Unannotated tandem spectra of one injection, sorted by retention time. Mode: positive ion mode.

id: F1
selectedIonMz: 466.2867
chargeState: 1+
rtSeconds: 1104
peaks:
104.106:18
155.008:3
181.023:5
184.070:9
240.096:7
251.233:3
294.275:6
325.269:100

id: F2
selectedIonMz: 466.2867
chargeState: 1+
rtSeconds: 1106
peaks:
184.166:2
325.264:25
405.193:3
448.258:100
449.445:5

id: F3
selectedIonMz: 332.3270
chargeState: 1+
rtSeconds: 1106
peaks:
91.053:1
119.084:70
212.234:17
214.250:3
240.265:2
290.244:4
332.327:100

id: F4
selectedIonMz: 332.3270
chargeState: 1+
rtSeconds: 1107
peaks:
119.082:96
212.254:100
214.199:21
223.049:6
240.235:6
243.070:4
247.025:5
254.962:4
255.922:3
269.017:8
271.310:5
276.193:3
287.118:6
288.271:3
290.271:35
300.733:10
313.973:15
315.107:40

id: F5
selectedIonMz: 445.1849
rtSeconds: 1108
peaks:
159.116:3
213.114:2
215.167:16
241.193:26
243.173:4
271.177:36
279.093:13
325.197:2
333.067:17
335.160:73
353.206:8
389.126:100
427.325:4
429.254:4
436.815:2

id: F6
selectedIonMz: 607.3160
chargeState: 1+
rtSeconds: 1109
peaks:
169.007:15
266.219:23
351.191:81
365.264:31
471.168:99
472.275:19
485.149:96
487.241:70
519.331:16
522.290:67
546.210:19
547.369:20
548.227:37
549.221:17
563.219:23
565.145:16
589.310:100
590.377:28

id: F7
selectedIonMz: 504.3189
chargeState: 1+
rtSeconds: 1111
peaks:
363.333:42
486.343:11
487.323:100

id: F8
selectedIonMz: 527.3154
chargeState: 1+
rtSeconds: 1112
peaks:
135.041:3
191.101:48
342.321:3
398.146:51
454.113:53
467.363:3
484.262:4
509.527:15
510.352:100
518.606:2

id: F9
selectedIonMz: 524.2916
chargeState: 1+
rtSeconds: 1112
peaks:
104.106:13
106.048:76
108.043:6
120.964:3
155.008:8
164.006:4
173.018:3
184.071:24
265.248:7
270.239:5
339.284:74
361.268:6
383.250:6
401.260:3
463.214:22
464.326:4
469.111:3
481.225:100

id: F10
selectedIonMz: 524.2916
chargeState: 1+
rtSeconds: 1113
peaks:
339.281:44
419.356:5
463.287:19
464.372:6
466.409:2
481.322:14
506.332:100
507.332:6
515.854:2

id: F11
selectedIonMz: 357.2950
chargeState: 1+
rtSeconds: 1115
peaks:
91.053:10
105.032:18
115.037:43
117.069:14
131.083:8
148.173:5
209.911:7
219.112:5
227.922:43
231.101:5
237.918:13
267.964:26
276.810:11
279.951:6
287.004:15
316.854:100
326.849:24
339.228:10

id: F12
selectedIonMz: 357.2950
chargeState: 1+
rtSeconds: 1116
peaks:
115.029:26
133.006:14
227.113:26
230.164:4
235.052:4
237.181:7
245.097:100
273.230:5
283.337:6
297.165:7
299.097:8
301.154:3
315.280:4
325.198:7
339.247:50
340.249:12
341.035:5
348.919:5

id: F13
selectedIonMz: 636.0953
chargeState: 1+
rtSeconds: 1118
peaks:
99.043:19
99.080:8
109.063:22
121.960:4
127.074:97
133.084:6
141.088:5
155.067:17
173.078:14
182.174:5
184.071:30
189.954:4
203.003:5
301.128:4
517.034:11
573.063:100
583.535:4
595.686:5

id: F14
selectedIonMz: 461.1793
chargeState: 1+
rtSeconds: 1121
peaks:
241.208:2
271.168:4
279.064:2
335.135:13
405.109:16
433.143:100
443.416:4

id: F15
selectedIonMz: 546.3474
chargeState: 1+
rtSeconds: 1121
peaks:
104.106:46
105.109:10
184.071:100
185.074:20
529.340:8

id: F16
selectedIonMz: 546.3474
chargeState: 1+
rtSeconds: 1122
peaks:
184.037:19
185.086:4
487.297:4
528.445:5
529.351:100
530.411:17

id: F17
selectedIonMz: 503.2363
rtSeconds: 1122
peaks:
109.910:7
122.065:7
133.084:24
159.859:7
165.089:9
216.059:11
237.925:7
282.840:6
284.261:13
292.232:9
331.282:9
361.268:14
362.272:100
387.301:7
402.698:8
460.242:34

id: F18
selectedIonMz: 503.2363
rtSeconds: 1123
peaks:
361.237:5
362.279:33
383.163:2
419.098:2
423.332:2
442.399:5
443.274:3
444.267:3
447.219:3
460.301:7
471.290:3
485.322:100
486.400:44
494.655:3

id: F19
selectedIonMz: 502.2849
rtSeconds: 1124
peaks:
361.278:38
441.341:9
443.228:2
459.327:8
484.321:100
485.313:34

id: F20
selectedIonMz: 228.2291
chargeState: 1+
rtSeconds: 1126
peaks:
86.089:8
100.102:22
102.092:100
111.125:13
116.158:51
128.100:29
135.080:7
144.146:19
158.164:26
168.128:13
170.150:14
172.214:22
182.119:20
186.105:13
192.201:29
193.221:25
210.193:27
211.224:51

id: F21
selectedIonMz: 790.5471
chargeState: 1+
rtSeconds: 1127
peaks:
90.881:6
118.895:8
133.084:100
143.999:6
177.109:16
183.826:6
184.070:20
233.839:6
328.827:7
431.218:7
435.216:7
605.525:11
609.329:7
648.891:6
654.243:6
730.851:6
734.757:6
768.043:6

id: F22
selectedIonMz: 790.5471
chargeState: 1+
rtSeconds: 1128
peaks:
309.304:2
353.432:3
371.316:3
397.262:3
547.433:6
591.388:67
605.610:100
669.113:3
692.649:5
709.565:3
727.847:2
733.286:6
749.125:3
754.565:2
759.977:3
763.222:3
773.629:29
781.441:3

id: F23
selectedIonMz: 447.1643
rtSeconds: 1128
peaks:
105.032:1
117.068:2
147.115:2
161.034:16
177.028:2
179.044:6
205.098:3
215.140:1
223.049:2
223.108:3
241.058:1
259.009:8
271.201:2
279.111:2
309.159:2
335.040:18
391.102:33
447.162:100

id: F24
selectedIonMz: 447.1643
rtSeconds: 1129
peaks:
221.211:2
258.954:2
271.159:2
279.075:2
309.284:3
327.167:3
335.154:15
391.078:100
429.352:5

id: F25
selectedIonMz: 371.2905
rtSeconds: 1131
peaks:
147.107:14
203.106:16
215.164:22
229.163:23
235.151:47
241.150:19
243.188:20
249.164:19
259.171:51
261.239:21
275.195:18
289.213:22
315.142:15
321.240:23
329.089:17
339.270:100
353.248:21
355.059:23

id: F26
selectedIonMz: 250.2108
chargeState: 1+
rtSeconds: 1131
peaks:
105.033:9
106.878:3
123.000:3
134.882:3
164.920:4
190.864:3
203.254:4
204.135:5
207.970:5
223.973:16
232.071:10
232.129:6
241.984:63
250.210:100

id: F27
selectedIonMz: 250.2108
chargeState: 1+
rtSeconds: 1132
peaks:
95.032:6
131.123:12
144.110:14
147.957:13
161.102:8
164.927:10
166.904:9
175.127:11
177.099:10
190.054:18
193.174:16
195.136:9
204.217:22
208.211:37
215.044:11
222.063:8
232.246:100
233.168:46

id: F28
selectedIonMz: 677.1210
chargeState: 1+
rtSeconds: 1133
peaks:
98.025:12
184.070:100
202.244:12
293.718:13
336.947:15
380.094:13
429.849:12
455.474:13
515.311:74
575.335:13
613.661:13

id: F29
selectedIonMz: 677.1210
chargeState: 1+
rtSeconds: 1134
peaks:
184.040:29
515.331:46
535.144:38
576.291:30
592.234:88
614.637:34
617.087:25
619.132:37
620.289:33
621.136:45
633.116:52
635.768:28
641.472:35
647.294:25
658.747:100
659.509:56
660.287:31
668.457:44

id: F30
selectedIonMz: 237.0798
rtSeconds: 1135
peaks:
116.967:52
134.977:8
152.987:2
195.033:100
237.080:13

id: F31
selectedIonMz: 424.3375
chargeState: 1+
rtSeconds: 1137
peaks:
97.100:3
101.058:3
104.106:5
133.084:21
151.095:3
177.109:6
177.810:3
199.130:7
230.244:5
239.145:13
245.220:3
252.265:17
263.232:5
270.276:7
365.189:6
365.261:3
407.332:4
424.338:100

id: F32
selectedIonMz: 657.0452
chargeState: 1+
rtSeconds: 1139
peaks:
133.085:8
155.889:7
202.169:6
243.154:6
321.738:6
334.332:6
382.064:5
390.988:31
492.491:7
544.181:17
572.266:11
603.663:6
657.043:100

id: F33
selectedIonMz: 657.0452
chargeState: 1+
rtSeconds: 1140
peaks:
389.119:16
391.044:45
457.319:20
468.033:16
501.229:14
537.731:16
571.372:16
572.402:34
595.314:14
597.094:31
598.210:18
599.338:26
600.256:86
601.171:44
625.518:41
638.591:50
639.324:100
647.717:23

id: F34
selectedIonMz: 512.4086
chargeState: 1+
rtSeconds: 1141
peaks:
97.100:3
104.106:5
117.089:6
133.084:100
177.109:27
195.118:2
257.242:4
273.974:3
283.172:3
327.197:8
329.676:2
363.094:2
415.850:2
423.661:2
429.883:2
455.784:2

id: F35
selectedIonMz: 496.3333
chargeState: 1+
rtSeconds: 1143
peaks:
104.106:41
184.071:100
258.106:2
313.269:3
478.322:8
496.333:17

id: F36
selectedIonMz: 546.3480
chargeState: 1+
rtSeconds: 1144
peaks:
104.106:48
184.071:100
258.107:2
459.242:2
528.337:8
546.347:15

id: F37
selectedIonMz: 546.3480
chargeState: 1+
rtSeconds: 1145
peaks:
184.008:23
441.221:3
459.242:3
486.384:2
487.350:4
528.385:100
529.353:25

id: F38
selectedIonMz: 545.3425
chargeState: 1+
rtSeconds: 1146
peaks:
104.106:9
127.085:6
146.980:100
147.983:8
184.070:13
185.073:2
187.094:6
207.050:9
283.259:8
284.265:2
339.285:20
340.288:41
362.270:3
485.257:12
486.260:62
489.290:2
527.322:2

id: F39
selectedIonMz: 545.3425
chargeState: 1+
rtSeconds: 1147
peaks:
184.004:3
283.065:2
441.151:3
485.264:27
486.288:100
487.361:5
489.369:2
527.285:19
528.360:22

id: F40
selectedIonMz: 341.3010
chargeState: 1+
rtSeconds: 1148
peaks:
91.053:3
95.084:19
97.100:8
103.074:2
105.032:8
109.100:11
111.042:2
111.115:5
117.068:4
123.115:7
137.130:3
166.075:3
181.098:67
221.093:2
267.264:2
285.274:8
324.982:3
341.300:100

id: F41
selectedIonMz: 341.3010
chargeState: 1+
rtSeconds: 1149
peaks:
97.134:11
109.137:12
111.047:14
117.088:12
137.081:8
147.076:24
181.088:100
221.127:9
223.049:17
249.297:12
267.198:56
281.168:23
285.185:83
291.111:11
299.202:24
309.242:16
323.205:43
324.166:11

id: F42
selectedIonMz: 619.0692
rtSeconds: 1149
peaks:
99.043:22
99.079:13
104.106:4
109.063:39
127.074:100
155.068:12
173.078:8
226.011:3
516.156:4
517.037:15
563.142:3
573.063:99

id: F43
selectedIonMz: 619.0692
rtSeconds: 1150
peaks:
154.972:7
516.254:6
518.365:2
534.347:3
559.299:4
567.065:3
573.066:50
600.992:100
601.692:5

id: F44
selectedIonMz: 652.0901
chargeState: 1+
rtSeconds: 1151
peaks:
115.074:47
125.058:5
143.068:100
171.062:24
184.071:2
547.049:11

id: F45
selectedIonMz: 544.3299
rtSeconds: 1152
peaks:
104.106:5
146.980:76
184.071:5
339.285:37
361.266:5
485.257:100
544.329:33

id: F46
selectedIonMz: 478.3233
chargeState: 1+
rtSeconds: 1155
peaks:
273.009:2
337.337:29
419.291:41
420.236:100
420.908:5
434.001:2
435.302:3
443.296:3
447.337:2
459.438:2
460.340:83
461.396:5

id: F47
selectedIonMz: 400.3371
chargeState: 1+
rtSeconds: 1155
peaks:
95.084:3
97.100:1
109.100:2
111.042:1
111.115:1
123.115:2
137.131:1
144.100:11
221.223:1
239.233:8
257.244:3
281.245:1
297.294:2
311.290:6
341.264:27
400.337:100

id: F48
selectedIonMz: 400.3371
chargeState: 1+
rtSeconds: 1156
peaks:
239.193:11
299.210:3
300.241:7
311.310:5
341.252:100
382.397:2

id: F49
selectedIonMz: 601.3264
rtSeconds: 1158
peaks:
262.078:45
263.080:23
415.227:23
463.526:27
475.522:20
498.470:26
507.413:18
518.485:20
519.576:22
540.539:28
541.409:100
543.290:21
544.123:20
545.300:67
557.312:34
566.234:22
573.310:49
583.424:50

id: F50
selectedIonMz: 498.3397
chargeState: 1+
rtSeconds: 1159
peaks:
104.106:54
105.109:17
106.109:3
184.071:100
185.074:41
186.075:31
315.276:3
365.017:2
480.328:10
498.338:28

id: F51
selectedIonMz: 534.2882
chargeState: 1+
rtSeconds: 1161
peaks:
104.106:100
184.071:29
475.215:31
516.338:2
534.295:7

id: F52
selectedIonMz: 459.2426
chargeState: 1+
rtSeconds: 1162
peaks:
95.084:3
109.100:2
146.980:74
176.990:3
257.244:2
313.269:58
415.216:7
459.242:100

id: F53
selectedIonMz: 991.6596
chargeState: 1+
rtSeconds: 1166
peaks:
104.106:62
184.071:89
258.106:3
313.269:2
478.322:18
496.332:100

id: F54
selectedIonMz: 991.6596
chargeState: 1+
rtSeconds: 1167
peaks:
478.373:12
496.337:100
510.351:8
599.412:38

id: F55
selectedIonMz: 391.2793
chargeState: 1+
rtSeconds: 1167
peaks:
147.018:2
149.021:100
161.034:27
167.032:5
179.044:8
335.040:9

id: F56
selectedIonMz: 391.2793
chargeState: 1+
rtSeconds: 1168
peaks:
133.078:3
137.020:3
151.036:2
161.016:11
178.971:5
195.223:5
269.161:2
329.240:3
333.328:4
334.980:100
373.323:31

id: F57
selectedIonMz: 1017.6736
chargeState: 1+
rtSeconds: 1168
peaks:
104.106:21
184.071:100
478.322:5
496.333:24
522.348:6

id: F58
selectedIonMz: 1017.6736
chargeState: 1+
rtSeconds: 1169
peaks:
478.367:18
496.364:94
504.372:13
510.344:9
522.375:100
536.433:9
625.477:39
679.399:8
768.912:4
769.664:2
958.698:4
999.555:2

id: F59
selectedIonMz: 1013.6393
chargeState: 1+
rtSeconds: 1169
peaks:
104.106:59
146.980:11
313.269:8
459.242:100
518.314:9

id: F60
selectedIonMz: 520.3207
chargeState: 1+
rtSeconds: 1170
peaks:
104.106:69
105.109:17
146.980:12
148.984:3
184.071:11
195.055:2
240.096:2
313.269:3
314.272:3
315.275:6
460.245:21
461.247:100
462.277:2
478.323:5
488.291:4
504.336:5

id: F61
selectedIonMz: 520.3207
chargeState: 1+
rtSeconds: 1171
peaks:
184.020:5
415.184:2
419.440:3
459.230:2
460.313:20
461.242:100
464.465:2
468.422:2
478.423:4
479.494:10
490.681:8
498.349:2
502.519:33
503.440:3
511.513:2

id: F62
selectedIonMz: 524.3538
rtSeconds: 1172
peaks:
104.106:5
184.071:100
185.074:38
186.075:26
506.342:4
524.355:6

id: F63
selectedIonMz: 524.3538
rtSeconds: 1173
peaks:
183.974:58
184.982:26
185.993:17
478.351:2
504.355:3
506.323:100
507.367:2
524.353:6

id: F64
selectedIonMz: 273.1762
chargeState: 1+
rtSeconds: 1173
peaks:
116.967:4
133.100:1
185.126:1
255.172:1
273.177:100

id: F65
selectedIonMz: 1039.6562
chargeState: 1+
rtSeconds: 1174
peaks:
104.106:80
146.980:47
198.086:2
313.269:2
339.284:16
459.242:100
485.257:91
518.313:44
544.329:56

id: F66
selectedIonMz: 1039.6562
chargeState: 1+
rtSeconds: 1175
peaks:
459.338:12
485.324:18
510.605:4
518.324:86
536.537:5
544.385:100
545.456:2
936.823:4
979.568:3
980.904:4
981.744:2
1030.163:5

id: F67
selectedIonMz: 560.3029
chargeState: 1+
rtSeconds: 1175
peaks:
104.106:16
162.953:100
184.070:3
201.109:10
202.112:5
283.259:8
284.262:10
339.284:27
501.229:43
560.304:10

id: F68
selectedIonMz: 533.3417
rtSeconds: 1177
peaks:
104.106:100
105.032:21
146.979:14
184.072:12
193.098:18
195.056:10
201.066:33
202.069:15
240.097:13
260.113:15
265.838:10
339.281:11
375.168:24
376.172:36
432.232:23
474.271:12
488.292:24
504.337:42

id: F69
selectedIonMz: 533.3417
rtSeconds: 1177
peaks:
193.093:9
243.071:13
313.246:11
413.307:22
431.483:9
432.295:16
459.336:13
473.324:14
474.338:31
475.254:14
487.202:10
488.421:100
489.374:8
504.242:22
510.816:12
515.399:56
516.464:29
524.332:27

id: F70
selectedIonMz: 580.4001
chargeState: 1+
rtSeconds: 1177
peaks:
104.106:100
117.008:18
184.070:31
211.049:15
240.096:4
269.034:5
273.174:5
287.046:5
313.375:3
329.039:3
337.020:5
393.082:3
443.305:56
478.967:3
509.271:5
525.172:17
557.383:3
563.160:5

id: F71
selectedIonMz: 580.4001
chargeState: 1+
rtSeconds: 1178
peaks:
211.072:5
353.274:4
365.376:4
443.370:17
453.041:3
505.600:4
521.144:9
522.383:27
523.348:100
525.301:5
536.595:5
537.375:4
545.390:4
549.406:4
550.343:5
551.352:10
563.344:25
564.425:8

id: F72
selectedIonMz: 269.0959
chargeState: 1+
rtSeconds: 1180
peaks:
97.132:2
123.120:4
125.008:2
127.124:3
139.055:3
141.133:3
153.118:4
155.155:2
199.172:6
209.122:11
211.235:3
213.120:5
222.971:7
227.214:4
233.189:25
237.281:8
251.153:100
252.197:7

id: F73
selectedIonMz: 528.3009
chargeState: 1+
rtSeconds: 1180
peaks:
91.053:5
93.069:6
95.084:5
104.106:11
105.068:5
117.068:5
119.084:7
121.099:5
131.084:7
133.099:6
145.099:5
201.109:5
216.060:5
283.259:9
339.285:7
356.290:14
387.284:100
469.287:7

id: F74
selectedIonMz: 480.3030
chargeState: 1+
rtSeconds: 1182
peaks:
104.106:10
124.998:15
163.013:25
164.016:7
181.024:11
184.070:14
251.182:21
252.184:13
269.192:40
270.194:27
287.203:57
288.205:44
305.212:14
306.215:12
339.284:100
419.249:15
420.253:96
421.255:24

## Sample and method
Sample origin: Homo sapiens
Instrument: LTQ Orbitrap Velos
Sample: extract: MPLEx chloroform/methanol, organic phase (lipids); time: 0 h; method: lipidomics LC-MS/MS, positive mode, C18 column, LTQ Orbitrap Velos; strain: Calu-3; treatment: mock infection; material: cultured lung cells, lipid extract
Project: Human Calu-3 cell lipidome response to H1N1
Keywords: omics, lipidomics, H7N9
